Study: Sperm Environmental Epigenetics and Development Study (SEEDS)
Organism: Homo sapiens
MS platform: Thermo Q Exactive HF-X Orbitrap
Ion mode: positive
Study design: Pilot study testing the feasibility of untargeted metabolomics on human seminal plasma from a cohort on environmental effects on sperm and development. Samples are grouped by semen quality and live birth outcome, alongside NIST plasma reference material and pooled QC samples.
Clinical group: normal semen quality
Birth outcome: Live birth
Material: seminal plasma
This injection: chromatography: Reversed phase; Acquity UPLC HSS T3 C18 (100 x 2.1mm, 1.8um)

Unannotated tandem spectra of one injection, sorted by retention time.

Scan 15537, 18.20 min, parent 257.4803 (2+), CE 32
strong (>30%): 125.0262 180.9610 194.9765 196.9557 202.8872 210.9721 217.8831 218.8845
medium (5-30%): 166.9466 214.9674 219.8814 224.9879 228.9813 229.9577

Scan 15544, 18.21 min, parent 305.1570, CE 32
strong (>30%): 202.8733 218.8682 220.8839 305.1579
medium (5-30%): 51.9404 67.9351 201.8656 203.8797 216.8900 219.8747 221.8851 234.9006 242.9051 290.9628

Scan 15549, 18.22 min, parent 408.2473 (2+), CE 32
strong (>30%): 86.0965 338.1645 478.3299
medium (5-30%): 124.9997 163.0162 184.0738 185.0135 189.0069 190.0041 337.1659 339.1680 419.2563 479.3316 502.3272

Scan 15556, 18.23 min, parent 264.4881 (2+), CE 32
strong (>30%): 82.0651 227.4511 227.9518 234.4594 236.4564
medium (5-30%): 96.0809 96.9374 146.9754 218.4466 220.4435 234.9595 236.9580 243.4647 289.9195

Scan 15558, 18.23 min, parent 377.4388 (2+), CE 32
strong (>30%): 349.4088 349.9069
medium (5-30%): 260.9311 278.9437 296.9518 316.9594 328.3997 340.4034 340.9045 346.9182 348.9098 356.4155 358.4146 358.9162

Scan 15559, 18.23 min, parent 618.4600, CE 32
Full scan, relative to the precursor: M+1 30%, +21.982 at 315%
strong (>30%): 80.9480 560.5026
medium (5-30%): 219.1757 324.0128

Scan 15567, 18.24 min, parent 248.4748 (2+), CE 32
strong (>30%): 159.0647 188.0223 220.4407 227.4513 236.4563
medium (5-30%): 96.9376 146.9760 147.9915 189.0063 227.9534 229.4503 233.1564 234.0299 289.9209

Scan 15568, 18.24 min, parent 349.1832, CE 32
strong (>30%): 349.1827
medium (5-30%): 200.8795 272.9827 320.9601
weak (<5%): 64.9775 73.9887 82.9426 139.0155 216.8744 218.8898 302.7758 302.9456

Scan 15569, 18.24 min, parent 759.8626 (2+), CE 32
strong (>30%): 184.0734
medium (5-30%): 124.9999 185.0766

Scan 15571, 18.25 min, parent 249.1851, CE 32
strong (>30%): 249.1860
medium (5-30%): 233.1528
weak (<5%): 96.9380 115.0762 145.9674 146.9749 147.9908 160.0667 163.0387 189.0076 217.0098 218.8677 227.9546 236.9589

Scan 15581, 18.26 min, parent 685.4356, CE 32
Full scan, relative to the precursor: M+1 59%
strong (>30%): 685.4324
weak (<5%): 143.0653 144.0648 184.0727 236.2362 264.2695 302.7878

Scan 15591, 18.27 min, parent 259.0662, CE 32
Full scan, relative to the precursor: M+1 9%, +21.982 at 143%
strong (>30%): 185.0296 215.0401 245.0508
medium (5-30%): 67.9353 167.0196 197.0303 201.0247 201.8632 218.8683 219.8762 227.0482
weak (<5%): 183.0168 203.8817 220.8842

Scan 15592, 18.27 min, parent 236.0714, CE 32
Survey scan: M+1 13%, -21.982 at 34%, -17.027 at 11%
strong (>30%): 107.9617 125.9717 174.0060 176.0226
medium (5-30%): 51.9405 83.9299 105.0338 106.9645 108.9594 127.9680 130.9438 175.9973 189.9585 207.9686

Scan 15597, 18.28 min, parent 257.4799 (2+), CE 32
strong (>30%): 80.9478 125.0268 180.9618 194.9770 196.9570 202.8855 210.9717 217.8827 218.8793 224.9910
medium (5-30%): 51.9404 166.9465 203.8837 219.8785

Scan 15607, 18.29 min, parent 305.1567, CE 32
strong (>30%): 202.8734 218.8681 220.8840 305.1576
medium (5-30%): 51.9403 67.9350 201.8659 203.8801 216.8897 219.8753 221.8850 234.8990 242.9046 290.9627

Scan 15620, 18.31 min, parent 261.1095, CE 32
strong (>30%): 217.0394 220.8807 247.0524
medium (5-30%): 51.9402 67.9352 84.9378 102.9485 201.8667 202.8697 208.8833 218.8692 219.8748

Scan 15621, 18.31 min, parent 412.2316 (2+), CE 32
strong (>30%): 71.0864 80.9481 86.0970 95.0857 100.1129 104.2640 184.0827 327.2073 337.2042 362.1523

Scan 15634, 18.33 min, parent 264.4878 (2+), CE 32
strong (>30%): 227.4516 227.9522 234.4593 236.4569
medium (5-30%): 96.9377 128.9642 146.9747 209.8782 220.4447 229.4488 234.9592 236.9563 243.4650 289.9176

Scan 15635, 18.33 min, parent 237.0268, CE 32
strong (>30%): 106.9436 108.9594 223.0638
medium (5-30%): 71.0493 73.0470 122.9737 126.9687 148.9718 150.9902 191.0231 205.0041 207.0661 209.0336 222.9537

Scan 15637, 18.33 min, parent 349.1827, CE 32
strong (>30%): 349.1832
medium (5-30%): 200.8795 272.9810 302.9465 320.9585
weak (<5%): 139.0146 199.8730 201.8841 215.8677 216.8722 217.8789 218.8881 268.9898 338.9688

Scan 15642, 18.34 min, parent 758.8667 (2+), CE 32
strong (>30%): 184.0735
weak (<5%): 125.0000

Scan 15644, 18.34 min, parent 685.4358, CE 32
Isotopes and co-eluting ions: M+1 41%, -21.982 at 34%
strong (>30%): 685.4355
medium (5-30%): 184.0721
weak (<5%): 149.9856 423.4019

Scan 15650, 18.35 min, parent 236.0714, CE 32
strong (>30%): 107.9617 125.9719 174.0059 176.0217
medium (5-30%): 51.9402 83.9296 105.0331 108.9587 119.9509 127.9674 130.9433 175.9960 189.9568 207.9659

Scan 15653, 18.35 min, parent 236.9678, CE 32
strong (>30%): 106.9438 108.9594 223.0638
medium (5-30%): 71.0493 73.0469 76.9321 93.9345 126.9682 148.9724 150.9905 191.0238 207.0666 209.0338 222.9541

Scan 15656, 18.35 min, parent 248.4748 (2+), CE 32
strong (>30%): 146.9741 159.0658 188.0215 189.0062 220.4432 227.4515 227.9523 234.0310 236.4566 289.9197
medium (5-30%): 96.9379 99.0438 147.9905 233.1549

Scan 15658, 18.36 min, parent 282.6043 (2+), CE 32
strong (>30%): 181.9253 228.9421 229.9396 250.1782 267.9632 306.9862
medium (5-30%): 59.9305 89.0595 115.0751 195.8781 211.8789 213.8889 243.9288 267.8709

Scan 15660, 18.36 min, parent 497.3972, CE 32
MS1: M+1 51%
strong (>30%): 497.3980
medium (5-30%): 454.8942 455.8997
weak (<5%): 51.9404 201.8699 202.8740 203.8792 289.9179 298.7982 433.8816 436.8906 451.8927 468.9129 469.9103

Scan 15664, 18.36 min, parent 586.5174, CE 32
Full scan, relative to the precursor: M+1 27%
strong (>30%): 586.5176
weak (<5%): 65.1639 65.1725 146.6165 531.1739 583.0406

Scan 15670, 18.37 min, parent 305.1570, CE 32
strong (>30%): 202.8735 218.8681 220.8840 305.1578
medium (5-30%): 51.9403 67.9350 201.8659 203.8798 216.8901 219.8750 221.8850 234.8996 242.9055 290.9633

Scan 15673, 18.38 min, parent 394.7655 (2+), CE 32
strong (>30%): 184.0736
medium (5-30%): 86.0966 93.0696 95.0852 185.0777 259.0013 293.1519 293.6510 294.1568 384.7532 385.2645 385.7597 386.2614 394.7691

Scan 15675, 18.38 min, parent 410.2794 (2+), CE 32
strong (>30%): 184.0735 385.7608
medium (5-30%): 86.0964 125.0001 259.0020 264.2690 293.1517 294.1598 300.1601 384.7600 385.2612 394.7668 401.7742 524.2775

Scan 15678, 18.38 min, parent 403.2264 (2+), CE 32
strong (>30%): 184.0731 386.7642 403.2257
medium (5-30%): 86.0966 185.0777 249.1121 266.2836 283.2616 294.6530 295.1575 295.6635 342.8888 364.2611 374.9117

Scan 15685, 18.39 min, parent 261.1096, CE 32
strong (>30%): 202.8705 220.8796 247.0526
medium (5-30%): 51.9405 67.9351 84.9378 217.0393 218.8682 219.8763

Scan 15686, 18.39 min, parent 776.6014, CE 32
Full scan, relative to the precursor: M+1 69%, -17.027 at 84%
strong (>30%): 776.6020
medium (5-30%): 86.0966 184.0727 439.9175
weak (<5%): 68.0327 104.1063 124.9378 193.0267 360.8844 623.9229

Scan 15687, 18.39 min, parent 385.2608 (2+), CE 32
strong (>30%): 184.0735
medium (5-30%): 86.0966 93.0701 95.0856 104.1074 124.9998 162.9481 180.9588 258.9992 264.2699 293.1523 293.6518 376.2781 376.7776

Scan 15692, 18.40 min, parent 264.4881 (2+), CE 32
strong (>30%): 227.4516 227.9520 234.4595 236.4569
medium (5-30%): 96.9379 128.9640 146.9745 220.4441 220.9443 229.4488 234.9604 236.9572 243.4647 289.9200

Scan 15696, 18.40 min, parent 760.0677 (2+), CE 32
strong (>30%): 184.0735 760.0718
medium (5-30%): 124.9999 185.0765 485.7996 486.2995 530.5301 548.5430 549.3010 550.2968 598.8915
weak (<5%): 439.9144 577.3308 599.8931

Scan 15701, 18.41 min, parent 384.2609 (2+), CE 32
strong (>30%): 72.0813 100.1125 104.1072 184.0726 256.0045 266.9816 356.8728 365.4014
medium (5-30%): 181.0704 192.4816 262.8807 286.4502 311.2955 365.8988

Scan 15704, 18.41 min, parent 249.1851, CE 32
strong (>30%): 249.1861
medium (5-30%): 233.1531
weak (<5%): 96.9380 115.0753 116.9845 146.9753 147.9918 161.0131 189.0077 209.8798 217.0032 220.9467 227.9542 236.9583

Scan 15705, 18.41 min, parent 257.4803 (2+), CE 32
strong (>30%): 125.0266 180.9617 194.9769 196.9570 202.8851 210.9725 217.8814 218.8832
medium (5-30%): 166.9458 197.9608 219.8815 224.9885 227.4541 242.9978

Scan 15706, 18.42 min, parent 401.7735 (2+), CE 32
strong (>30%): 184.0738 385.2704 385.7653
medium (5-30%): 86.0962 259.0016 279.1363 280.1446 283.2633 293.1517 312.2994 369.3529 384.7519 386.2599 394.7703

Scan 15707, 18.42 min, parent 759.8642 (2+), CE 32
strong (>30%): 184.0736
medium (5-30%): 125.0005 146.9819 185.0765 439.9142 598.8929 599.8943
weak (<5%): 485.7993 486.2976 530.5284 548.5420 577.3265 700.4919 757.8594

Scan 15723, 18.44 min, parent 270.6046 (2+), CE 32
strong (>30%): 140.9843 200.8960 228.9410 229.9388 279.9642 293.9773 321.0042
medium (5-30%): 177.0222 214.9117 216.8919 218.8934 306.9918 322.0106 347.0220

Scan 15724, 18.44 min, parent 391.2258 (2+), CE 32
strong (>30%): 149.0233 155.9621 228.9397 229.9386 266.2845 271.1033 497.1636 498.1580
medium (5-30%): 81.0700 95.0855 307.9890 321.0029 336.0173 496.1473

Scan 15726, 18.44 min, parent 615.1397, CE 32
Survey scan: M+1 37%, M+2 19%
strong (>30%): 615.1384
medium (5-30%): 184.0738
weak (<5%): 67.0542 90.0331 147.1181 292.8015

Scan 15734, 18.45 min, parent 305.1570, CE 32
strong (>30%): 202.8734 218.8681 220.8840 305.1576
medium (5-30%): 51.9402 67.9351 201.8655 203.8799 216.8909 219.8752 221.8862 234.9002 242.9051 290.9636

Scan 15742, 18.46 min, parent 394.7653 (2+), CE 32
strong (>30%): 86.0963 184.0723 329.1781 367.1973 385.7584 478.3272
medium (5-30%): 57.0701 71.0855 81.0702 95.0853 104.1063 311.1677 414.2665 480.2996

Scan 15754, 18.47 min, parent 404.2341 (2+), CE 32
strong (>30%): 57.0702 67.0544 71.0855 79.0543 81.0697 85.1013 91.0543 93.0699 95.0855 124.0161 198.9452 216.9542 254.9709 497.2324

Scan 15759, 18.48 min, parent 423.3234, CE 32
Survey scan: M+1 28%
strong (>30%): 423.3241
weak (<5%): 80.9474 86.0964 128.0798 184.0733 206.8712 307.8648 383.1658 391.1988 409.3637

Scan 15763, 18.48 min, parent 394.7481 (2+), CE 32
strong (>30%): 86.0967 184.0734 367.1968 478.3333
medium (5-30%): 57.0703 71.0858 85.1010 218.8689 309.1523 329.1752 366.2967 385.7576 479.3347 480.2967

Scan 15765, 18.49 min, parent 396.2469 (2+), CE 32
strong (>30%): 86.0963 159.1255 184.0736 311.2098 478.3260
medium (5-30%): 71.0857 100.1121 124.9992 163.0168 314.1609 332.1736 371.2430 371.7473 479.3297

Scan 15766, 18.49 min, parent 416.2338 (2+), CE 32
strong (>30%): 67.0542 81.0703 85.0287 91.0545 95.0857 97.0285 109.1018 384.2524
medium (5-30%): 69.0698 145.0493 216.9545 237.9907 302.7761 407.2784

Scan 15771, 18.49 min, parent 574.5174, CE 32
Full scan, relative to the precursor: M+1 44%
strong (>30%): 574.5172
weak (<5%): 63.8307 63.8391

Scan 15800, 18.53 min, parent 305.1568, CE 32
strong (>30%): 202.8734 218.8681 220.8839 305.1583
medium (5-30%): 51.9403 67.9350 201.8657 203.8801 216.8904 219.8749 221.8848 234.8998 242.9053 290.9618

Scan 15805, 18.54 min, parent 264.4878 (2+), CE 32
strong (>30%): 227.4516 227.9519 234.4592 236.4571
medium (5-30%): 96.9383 128.9647 146.9747 220.4443 229.4483 234.9591 236.9567 241.8580 243.4653 289.9178

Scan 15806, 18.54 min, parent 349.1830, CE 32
strong (>30%): 349.1829
medium (5-30%): 200.8791 272.9826 302.9470 320.9610
weak (<5%): 139.0159 199.8716 214.8954 216.8720 218.8913 228.8741 268.9870 284.9370 302.8183

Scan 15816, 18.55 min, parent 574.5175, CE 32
strong (>30%): 574.5231
medium (5-30%): 302.7905
weak (<5%): 63.8312 280.5396 489.9303

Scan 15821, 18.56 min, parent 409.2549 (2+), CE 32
strong (>30%): 86.0965 340.1806 478.3295
medium (5-30%): 125.0005 163.0156 184.0739 189.0057 190.0043 338.1722 341.1836 358.1955 419.2545 479.3321 504.3450

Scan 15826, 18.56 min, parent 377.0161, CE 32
strong (>30%): 340.4017 348.4097 349.4095
medium (5-30%): 218.8679 260.9325 278.9406 296.9533 314.9627 316.9575 321.3765 328.3990 349.9116 356.4214 358.4139

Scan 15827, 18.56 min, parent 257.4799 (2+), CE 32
strong (>30%): 125.0262 180.9615 194.9770 196.9558 202.8869 210.9726 217.8849 218.8819
medium (5-30%): 140.0700 203.8810 219.8777 224.9890 227.4515 242.9970

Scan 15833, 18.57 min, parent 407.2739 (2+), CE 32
strong (>30%): 86.0965 184.0735 336.1859 337.1826 398.7698 478.3296
medium (5-30%): 125.0004 163.0150 335.1696 355.1919 397.7697 419.2569 479.3412 504.3438

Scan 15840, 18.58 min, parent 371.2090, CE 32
strong (>30%): 170.9957 174.9894 185.0116 189.0056 199.0271 202.8737 203.0213 218.8668 220.8838 304.9410 310.9334 322.9515 337.1667 339.1828

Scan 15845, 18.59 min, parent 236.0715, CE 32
strong (>30%): 107.9617 125.9722 174.0062 176.0219
medium (5-30%): 51.9402 83.9297 105.0338 106.9638 108.9590 127.9673 130.9433 175.9965 207.9664 221.9539

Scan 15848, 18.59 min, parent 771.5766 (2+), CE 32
strong (>30%): 184.0735 729.4811
medium (5-30%): 120.9662 146.9820 164.0083 504.3440 577.5133 599.4998 631.5042 723.4972 760.5808 762.5071 782.5658 783.5703

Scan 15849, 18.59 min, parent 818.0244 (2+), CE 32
strong (>30%): 184.0734
medium (5-30%): 125.0001 146.9818 478.3282 504.3433 505.3456 577.5191 599.5074 723.4949 782.5671 783.5686
weak (<5%): 275.9690 597.2342 853.4827

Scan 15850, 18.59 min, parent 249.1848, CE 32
strong (>30%): 249.1862
medium (5-30%): 233.1546
weak (<5%): 96.9379 114.9488 115.0762 145.9654 146.9758 147.9904 189.0071 204.8797 217.0127 227.9549 235.0208 236.9582

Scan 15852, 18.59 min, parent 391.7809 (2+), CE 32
strong (>30%): 149.0237 282.9362 300.9468 323.2440 478.3306
medium (5-30%): 71.0857 86.0959 144.9950 149.0593 167.0335 266.9825 302.7938 341.2520 376.9241

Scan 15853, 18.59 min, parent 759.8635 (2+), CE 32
strong (>30%): 184.0735
weak (<5%): 125.0000

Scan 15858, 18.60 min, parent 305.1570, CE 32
strong (>30%): 202.8734 218.8681 220.8840 305.1579
medium (5-30%): 51.9404 67.9350 201.8658 203.8796 216.8908 219.8746 230.8667 234.9004 242.9044 290.9626

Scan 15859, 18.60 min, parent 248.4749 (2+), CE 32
strong (>30%): 159.0657 188.0213 220.4454 227.4522 227.9535 236.4566
medium (5-30%): 99.0444 146.9758 147.9909 189.0068 229.4521 234.0312 236.9593 289.9196

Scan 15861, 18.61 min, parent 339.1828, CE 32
strong (>30%): 174.9902 185.0119 189.0055 202.8734 203.0212 218.8677 220.8840 304.9412 310.9305 322.9519 328.9406
medium (5-30%): 170.9961 199.0269 292.9168

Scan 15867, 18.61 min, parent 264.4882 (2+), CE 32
strong (>30%): 227.4517 227.9520 234.4595 236.4569
medium (5-30%): 96.9379 128.9637 146.9741 218.4461 220.4441 229.4501 234.9604 236.9566 243.4652 289.9178

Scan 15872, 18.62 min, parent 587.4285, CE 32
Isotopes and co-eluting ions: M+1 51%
strong (>30%): 245.1121 531.3688 557.4207 587.4372
medium (5-30%): 86.9006 145.0477 513.4026 520.7798 525.3775 554.4461

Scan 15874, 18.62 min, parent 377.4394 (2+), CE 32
strong (>30%): 349.4088 349.9105
medium (5-30%): 260.9313 278.9442 296.9511 316.9598 328.4007 340.4031 340.9014 347.4147 348.9112 356.4172 356.9167 358.4106

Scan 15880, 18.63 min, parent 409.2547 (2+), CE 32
strong (>30%): 86.0965 340.1807 478.3294
medium (5-30%): 125.0001 163.0155 184.0744 189.0066 190.0025 341.1861 358.1937 409.2507 419.2530 479.3312 504.3409

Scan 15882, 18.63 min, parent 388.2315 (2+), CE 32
strong (>30%): 57.0702 71.0856 95.0855 215.9569 216.9541 271.9832 272.9805
medium (5-30%): 81.0700 83.0858 85.1014 109.1016 214.9396 511.2107 577.5190

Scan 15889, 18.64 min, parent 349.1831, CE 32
strong (>30%): 349.1832
medium (5-30%): 200.8801 272.9821 302.9453 320.9591
weak (<5%): 57.0869 67.9350 139.0156 199.8735 214.8947 216.8730 218.8898 250.9675 302.7805

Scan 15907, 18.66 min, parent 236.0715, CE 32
strong (>30%): 107.9618 125.9716 174.0062 176.0225
medium (5-30%): 51.9403 83.9297 105.0334 106.9639 108.9596 127.9679 175.9976 207.9674 208.0478 221.9537

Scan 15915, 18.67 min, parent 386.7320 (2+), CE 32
strong (>30%): 72.0804 93.7763 155.9603 158.2809 269.9725 297.1674 302.7853 341.9440 355.0795 372.9307 548.4442

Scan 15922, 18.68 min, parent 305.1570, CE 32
strong (>30%): 202.8731 218.8680 220.8838 305.1579
medium (5-30%): 51.9403 67.9349 201.8654 203.8800 216.8897 219.8745 221.8842 234.8992 242.9051 290.9619

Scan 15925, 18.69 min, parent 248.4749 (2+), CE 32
strong (>30%): 146.9749 159.0648 188.0220 220.4430 227.4516 227.9519 234.0278 236.4571
medium (5-30%): 115.0750 147.9905 186.0065 189.0068 229.4488 289.9190

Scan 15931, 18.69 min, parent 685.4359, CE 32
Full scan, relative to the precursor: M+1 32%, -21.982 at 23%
strong (>30%): 685.4336
weak (<5%): 184.0742 604.8898

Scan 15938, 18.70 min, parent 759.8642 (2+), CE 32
strong (>30%): 184.0735
weak (<5%): 124.9999 598.8909

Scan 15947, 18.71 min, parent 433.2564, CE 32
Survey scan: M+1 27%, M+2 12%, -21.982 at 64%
strong (>30%): 433.2576
medium (5-30%): 184.0734
weak (<5%): 80.9477 90.9767 202.8746 204.0428 218.8702 294.9465 310.9340 404.9109

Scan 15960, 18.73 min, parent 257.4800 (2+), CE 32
strong (>30%): 180.9608 194.9759 196.9552 202.8855 210.9726 218.8804
medium (5-30%): 125.0262 214.9636 217.8824 219.8752 220.8858 224.9881 227.4530 242.9986

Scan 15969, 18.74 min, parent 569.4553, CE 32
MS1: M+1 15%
strong (>30%): 569.4583
weak (<5%): 244.1448 512.3901 513.3994

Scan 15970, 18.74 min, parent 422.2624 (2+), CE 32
strong (>30%): 86.0964 163.0156 184.0732 340.1801 478.3344 504.3451
medium (5-30%): 71.0727 80.9478 124.9999 190.0039 204.0210 366.1955 505.3461 530.3550

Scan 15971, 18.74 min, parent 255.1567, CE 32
strong (>30%): 87.0808 255.1579
medium (5-30%): 76.9331 80.9475 84.9598 98.9845 196.9585 208.9762 209.0169 212.8802 216.8942 223.0930 230.8918 241.0414

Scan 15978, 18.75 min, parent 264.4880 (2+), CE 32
strong (>30%): 227.4516 227.9517 234.4594 236.4572
medium (5-30%): 96.9377 128.9638 146.9748 220.4438 220.9426 229.4502 234.9599 236.9552 243.4648 289.9177

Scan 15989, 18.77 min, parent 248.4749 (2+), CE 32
strong (>30%): 146.9732 147.9913 159.0647 188.0225 189.0079 220.4435 227.4505 227.9532 236.4590 289.9220
medium (5-30%): 186.0085 220.9458 233.1544 234.0272

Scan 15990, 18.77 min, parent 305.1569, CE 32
strong (>30%): 202.8732 218.8681 220.8840 305.1579
medium (5-30%): 51.9404 67.9350 201.8659 203.8795 216.8903 219.8746 221.8847 234.8996 242.9042 290.9620
